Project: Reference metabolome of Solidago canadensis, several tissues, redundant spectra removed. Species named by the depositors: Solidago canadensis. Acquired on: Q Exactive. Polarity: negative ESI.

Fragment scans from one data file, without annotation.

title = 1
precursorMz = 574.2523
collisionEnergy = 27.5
│ m/e │ Relative intensity % │
│ 61.987 │ 100.00 │

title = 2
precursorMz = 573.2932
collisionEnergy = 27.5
│ m/e │ Relative intensity % │
│ 351.218 │ 100.00 │
│ 59.013 │ 19.80 │
│ 137.024 │ 13.90 │
│ 93.034 │ 10.40 │
│ 352.222 │ 10.40 │
│ 333.208 │ 8.70 │
│ 71.013 │ 7.30 │
│ 413.110 │ 6.40 │
│ 513.272 │ 5.60 │
│ 191.056 │ 4.00 │
│ 233.155 │ 3.80 │
│ 431.120 │ 3.60 │
│ 78.958 │ 3.20 │

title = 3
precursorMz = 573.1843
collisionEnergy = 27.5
│ m/e │ Relative intensity % │
│ 61.987 │ 100.00 │
│ 59.013 │ 22.00 │
│ 71.013 │ 19.90 │
│ 113.024 │ 15.41 │
│ 99.008 │ 13.79 │
│ 85.028 │ 12.70 │
│ 143.034 │ 10.50 │
│ 148.052 │ 10.30 │
│ 96.959 │ 8.00 │
│ 101.023 │ 6.70 │
│ 89.023 │ 6.30 │
│ 163.076 │ 4.60 │
│ 365.110 │ 4.30 │
│ 125.024 │ 4.00 │
│ 119.034 │ 3.30 │
│ 137.024 │ 3.30 │
│ 161.045 │ 3.20 │
│ 83.013 │ 3.10 │

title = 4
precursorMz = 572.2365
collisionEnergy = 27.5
│ m/e │ Relative intensity % │
│ 61.987 │ 100.00 │

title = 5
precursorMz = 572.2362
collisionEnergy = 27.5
│ m/e │ Relative intensity % │
│ 61.987 │ 100.00 │
│ 59.013 │ 4.10 │
│ 513.272 │ 3.90 │

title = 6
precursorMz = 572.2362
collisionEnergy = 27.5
│ m/e │ Relative intensity % │
│ 61.987 │ 100.00 │

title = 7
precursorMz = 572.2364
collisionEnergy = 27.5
│ m/e │ Relative intensity % │
│ 61.987 │ 100.00 │
│ 513.271 │ 5.40 │
│ 59.013 │ 4.40 │
│ 349.197 │ 3.80 │

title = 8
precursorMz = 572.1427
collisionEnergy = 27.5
│ m/e │ Relative intensity % │
│ 191.056 │ 100.00 │
│ 135.045 │ 81.20 │
│ 236.057 │ 59.72 │
│ 410.110 │ 57.71 │
│ 179.035 │ 53.61 │
│ 72.992 │ 48.61 │
│ 353.089 │ 45.00 │
│ 218.046 │ 27.39 │
│ 173.045 │ 26.49 │
│ 392.100 │ 20.90 │
│ 93.034 │ 13.79 │
│ 174.056 │ 13.70 │
│ 162.056 │ 13.20 │
│ 147.045 │ 10.70 │
│ 165.055 │ 10.70 │
│ 137.024 │ 10.20 │
│ 161.024 │ 9.30 │
│ 133.029 │ 8.00 │
│ 572.139 │ 7.50 │
│ 192.064 │ 6.80 │
│ 335.077 │ 6.80 │
│ 85.028 │ 6.50 │

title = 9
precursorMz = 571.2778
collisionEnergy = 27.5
│ m/e │ Relative intensity % │
│ 331.192 │ 100.00 │
│ 61.987 │ 64.31 │
│ 349.203 │ 38.79 │
│ 191.071 │ 22.20 │
│ 59.013 │ 17.50 │
│ 205.087 │ 15.70 │
│ 332.196 │ 13.00 │
│ 121.029 │ 7.00 │
│ 71.013 │ 5.90 │
│ 127.076 │ 5.70 │
│ 373.202 │ 5.40 │
│ 113.024 │ 5.20 │
│ 313.182 │ 4.70 │
│ 350.206 │ 4.70 │
│ 89.023 │ 4.10 │
│ 191.056 │ 3.90 │
│ 391.213 │ 3.70 │
│ 101.024 │ 3.60 │
│ 75.008 │ 3.50 │
│ 123.081 │ 3.40 │
│ 97.028 │ 3.10 │

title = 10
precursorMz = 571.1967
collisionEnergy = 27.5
│ m/e │ Relative intensity % │
│ 571.197 │ 100.00 │
│ 78.958 │ 81.20 │
│ 93.034 │ 44.41 │
│ 96.969 │ 37.99 │
│ 397.143 │ 15.10 │
│ 173.045 │ 11.80 │
│ 87.008 │ 10.90 │
│ 191.056 │ 7.80 │
│ 67.018 │ 7.20 │
│ 297.090 │ 5.90 │
│ 111.044 │ 5.30 │
│ 261.062 │ 4.10 │
│ 59.013 │ 3.30 │
│ 71.013 │ 2.90 │

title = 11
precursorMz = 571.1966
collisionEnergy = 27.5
│ m/e │ Relative intensity % │
│ 78.958 │ 100.00 │
│ 571.196 │ 32.50 │
│ 397.143 │ 24.40 │
│ 493.245 │ 18.99 │
│ 96.969 │ 10.30 │
│ 59.013 │ 5.60 │
│ 173.045 │ 3.50 │
│ 398.147 │ 3.20 │

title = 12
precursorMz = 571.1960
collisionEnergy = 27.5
│ m/e │ Relative intensity % │
│ 78.958 │ 100.00 │
│ 571.197 │ 36.01 │
│ 96.969 │ 11.70 │
│ 397.143 │ 11.60 │
│ 93.034 │ 4.80 │
│ 191.056 │ 3.70 │

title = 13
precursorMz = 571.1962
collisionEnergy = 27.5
│ m/e │ Relative intensity % │
│ 78.958 │ 100.00 │
│ 571.196 │ 38.99 │
│ 96.969 │ 12.30 │
│ 93.034 │ 5.40 │

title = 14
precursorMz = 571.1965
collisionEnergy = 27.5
│ m/e │ Relative intensity % │
│ 78.958 │ 100.00 │
│ 571.197 │ 53.71 │
│ 96.969 │ 12.10 │
│ 93.034 │ 5.90 │
│ 397.143 │ 3.60 │

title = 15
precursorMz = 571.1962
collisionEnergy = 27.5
│ m/e │ Relative intensity % │
│ 78.958 │ 100.00 │
│ 571.196 │ 50.88 │
│ 96.969 │ 13.20 │
│ 93.034 │ 7.70 │
│ 191.056 │ 3.50 │
│ 397.143 │ 3.30 │

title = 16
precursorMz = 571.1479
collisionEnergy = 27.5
│ m/e │ Relative intensity % │
│ 175.040 │ 100.00 │
│ 160.016 │ 99.61 │
│ 134.037 │ 41.99 │
│ 193.050 │ 38.40 │
│ 132.021 │ 26.20 │
│ 571.140 │ 24.50 │
│ 395.099 │ 22.00 │
│ 96.959 │ 19.40 │
│ 75.008 │ 17.70 │
│ 87.008 │ 14.50 │
│ 78.958 │ 13.20 │
│ 59.013 │ 12.50 │
│ 191.056 │ 10.60 │
│ 217.051 │ 9.90 │
│ 129.019 │ 9.60 │
│ 149.060 │ 6.90 │
│ 161.023 │ 6.70 │
│ 71.013 │ 6.60 │
│ 178.027 │ 6.50 │
│ 377.089 │ 6.50 │
│ 201.040 │ 6.40 │
│ 176.044 │ 6.30 │

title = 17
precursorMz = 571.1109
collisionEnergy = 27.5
│ m/e │ Relative intensity % │
│ 161.024 │ 100.00 │
│ 179.035 │ 53.42 │
│ 135.045 │ 47.80 │
│ 133.029 │ 42.41 │
│ 527.120 │ 18.80 │
│ 137.024 │ 16.39 │
│ 59.013 │ 14.10 │
│ 121.029 │ 10.10 │
│ 331.191 │ 5.00 │
│ 162.027 │ 4.40 │
│ 61.987 │ 4.30 │
│ 191.056 │ 4.10 │
│ 134.036 │ 3.70 │
│ 159.045 │ 3.30 │
│ 528.122 │ 3.20 │

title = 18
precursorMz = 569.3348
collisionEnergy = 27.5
│ m/e │ Relative intensity % │
│ 59.013 │ 100.00 │

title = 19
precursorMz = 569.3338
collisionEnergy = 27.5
│ m/e │ Relative intensity % │
│ 59.013 │ 100.00 │
│ 75.008 │ 65.09 │
│ 347.187 │ 3.10 │

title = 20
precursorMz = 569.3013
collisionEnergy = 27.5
│ m/e │ Relative intensity % │
│ 569.301 │ 100.00 │
│ 80.964 │ 67.82 │
│ 225.008 │ 18.40 │
│ 94.980 │ 16.10 │
│ 164.986 │ 13.20 │
│ 79.956 │ 9.40 │
│ 71.013 │ 7.40 │
│ 148.991 │ 6.60 │
│ 78.985 │ 5.80 │
│ 134.975 │ 5.30 │
│ 152.986 │ 5.30 │
│ 299.045 │ 4.20 │
│ 106.980 │ 2.90 │
│ 122.975 │ 2.90 │
│ 85.028 │ 2.70 │
│ 101.023 │ 2.70 │
│ 125.024 │ 2.60 │
│ 269.249 │ 2.60 │
│ 87.008 │ 2.50 │
│ 206.997 │ 2.20 │

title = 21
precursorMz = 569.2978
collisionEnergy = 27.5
│ m/e │ Relative intensity % │
│ 59.013 │ 100.00 │
│ 78.958 │ 13.20 │
│ 71.013 │ 11.00 │
│ 465.288 │ 8.00 │
│ 101.023 │ 7.00 │
│ 89.023 │ 6.90 │
│ 113.024 │ 6.40 │
│ 85.028 │ 5.50 │
│ 483.299 │ 3.20 │

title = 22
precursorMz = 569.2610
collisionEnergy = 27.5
│ m/e │ Relative intensity % │
│ 329.177 │ 100.00 │
│ 347.187 │ 48.90 │
│ 123.081 │ 30.30 │
│ 371.187 │ 19.90 │
│ 59.013 │ 15.30 │
│ 191.071 │ 12.81 │
│ 389.199 │ 12.60 │
│ 205.087 │ 12.50 │
│ 330.180 │ 11.70 │
│ 71.049 │ 11.10 │
│ 97.028 │ 9.20 │
│ 189.092 │ 8.50 │
│ 71.013 │ 8.40 │
│ 457.245 │ 6.80 │
│ 191.056 │ 6.30 │
│ 89.023 │ 6.00 │
│ 113.024 │ 6.00 │
│ 75.008 │ 4.80 │
│ 348.190 │ 4.80 │
│ 93.034 │ 4.50 │
│ 101.024 │ 4.40 │
│ 85.028 │ 3.80 │

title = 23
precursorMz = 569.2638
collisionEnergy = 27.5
│ m/e │ Relative intensity % │
│ 211.061 │ 100.00 │
│ 569.263 │ 74.12 │
│ 193.050 │ 58.98 │
│ 134.037 │ 56.59 │
│ 61.987 │ 45.00 │
│ 72.992 │ 26.29 │
│ 165.055 │ 18.30 │
│ 150.032 │ 15.50 │
│ 59.013 │ 14.50 │
│ 149.060 │ 11.20 │
│ 123.044 │ 10.80 │
│ 108.021 │ 10.20 │
│ 178.027 │ 10.00 │
│ 212.064 │ 5.80 │
│ 71.013 │ 5.70 │
│ 175.040 │ 5.60 │
│ 191.056 │ 5.40 │
│ 160.016 │ 4.70 │
│ 194.054 │ 4.70 │
│ 137.024 │ 4.20 │
│ 135.044 │ 4.10 │
│ 539.298 │ 3.70 │

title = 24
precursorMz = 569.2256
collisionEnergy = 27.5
│ m/e │ Relative intensity % │
│ 193.050 │ 100.00 │
│ 134.037 │ 75.68 │
│ 175.040 │ 12.70 │
│ 160.016 │ 12.20 │
│ 149.060 │ 9.30 │
│ 569.223 │ 6.90 │
│ 59.013 │ 5.90 │
│ 194.054 │ 5.60 │
│ 117.034 │ 4.30 │
│ 71.013 │ 3.10 │
│ 89.023 │ 3.10 │
│ 132.021 │ 3.10 │

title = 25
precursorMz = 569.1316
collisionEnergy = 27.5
│ m/e │ Relative intensity % │
│ 161.024 │ 100.00 │
│ 133.029 │ 48.71 │
│ 135.044 │ 46.19 │
│ 179.035 │ 44.80 │
│ 569.131 │ 41.70 │
│ 119.049 │ 14.00 │
│ 163.039 │ 12.70 │
│ 145.029 │ 8.00 │
│ 59.013 │ 7.30 │
│ 423.094 │ 5.90 │
│ 191.056 │ 5.20 │
│ 162.027 │ 4.30 │
│ 134.037 │ 3.70 │

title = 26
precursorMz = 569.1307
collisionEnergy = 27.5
│ m/e │ Relative intensity % │
│ 161.024 │ 100.00 │
│ 133.029 │ 44.70 │
│ 135.044 │ 43.90 │
│ 179.035 │ 42.60 │
│ 569.131 │ 38.79 │
│ 119.049 │ 13.70 │
│ 163.039 │ 13.50 │
│ 145.029 │ 8.00 │
│ 423.094 │ 5.20 │
│ 162.027 │ 4.50 │
│ 59.013 │ 4.10 │

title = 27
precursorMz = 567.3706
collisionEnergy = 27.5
│ m/e │ Relative intensity % │
│ 329.177 │ 100.00 │
│ 124.016 │ 59.91 │
│ 177.092 │ 18.60 │
│ 285.186 │ 13.50 │
│ 257.192 │ 13.20 │
│ 330.181 │ 9.70 │
│ 80.026 │ 6.70 │
│ 123.081 │ 4.20 │
│ 149.097 │ 3.80 │
│ 68.997 │ 3.20 │

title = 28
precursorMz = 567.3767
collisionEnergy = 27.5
│ m/e │ Relative intensity % │
│ 507.355 │ 100.00 │
│ 59.013 │ 82.18 │
│ 71.013 │ 27.00 │
│ 101.023 │ 21.70 │
│ 508.358 │ 14.70 │
│ 85.028 │ 14.10 │
│ 507.133 │ 11.40 │
│ 113.024 │ 10.70 │
│ 73.028 │ 9.00 │
│ 134.037 │ 9.00 │
│ 161.045 │ 8.50 │
│ 238.100 │ 8.40 │
│ 193.051 │ 8.30 │
│ 297.114 │ 8.10 │
│ 345.302 │ 7.40 │
│ 341.104 │ 7.10 │
│ 222.069 │ 6.50 │
│ 89.023 │ 5.70 │
│ 61.987 │ 5.50 │
│ 139.040 │ 5.40 │
│ 264.079 │ 5.30 │
│ 323.092 │ 5.20 │

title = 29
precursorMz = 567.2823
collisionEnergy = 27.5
│ m/e │ Relative intensity % │
│ 523.292 │ 100.00 │
│ 59.013 │ 72.71 │
│ 71.013 │ 23.21 │
│ 101.023 │ 18.70 │
│ 524.296 │ 18.30 │
│ 85.028 │ 13.10 │
│ 73.028 │ 12.30 │
│ 481.281 │ 10.60 │
│ 191.056 │ 10.30 │
│ 113.024 │ 9.90 │
│ 175.040 │ 7.50 │
│ 463.271 │ 7.20 │
│ 115.039 │ 7.00 │
│ 161.024 │ 6.80 │
│ 160.016 │ 6.40 │
│ 61.987 │ 6.10 │
│ 89.023 │ 5.60 │
│ 133.028 │ 5.60 │
│ 83.013 │ 5.20 │
│ 134.036 │ 5.20 │
│ 193.050 │ 5.20 │
│ 437.276 │ 5.10 │

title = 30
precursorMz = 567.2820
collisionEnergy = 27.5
│ m/e │ Relative intensity % │
│ 523.293 │ 100.00 │
│ 59.013 │ 92.09 │
│ 78.958 │ 54.20 │
│ 71.013 │ 23.50 │
│ 524.294 │ 18.70 │
│ 175.040 │ 17.40 │
│ 101.023 │ 17.20 │
│ 85.028 │ 16.00 │
│ 160.016 │ 15.91 │
│ 113.024 │ 13.20 │
│ 134.037 │ 12.90 │
│ 193.050 │ 11.90 │
│ 161.024 │ 11.00 │
│ 73.029 │ 8.60 │
│ 147.044 │ 7.70 │
│ 463.272 │ 7.60 │
│ 135.044 │ 7.50 │
│ 191.056 │ 6.90 │
│ 195.066 │ 6.90 │
│ 481.282 │ 6.20 │
│ 83.013 │ 5.90 │
│ 61.987 │ 5.60 │
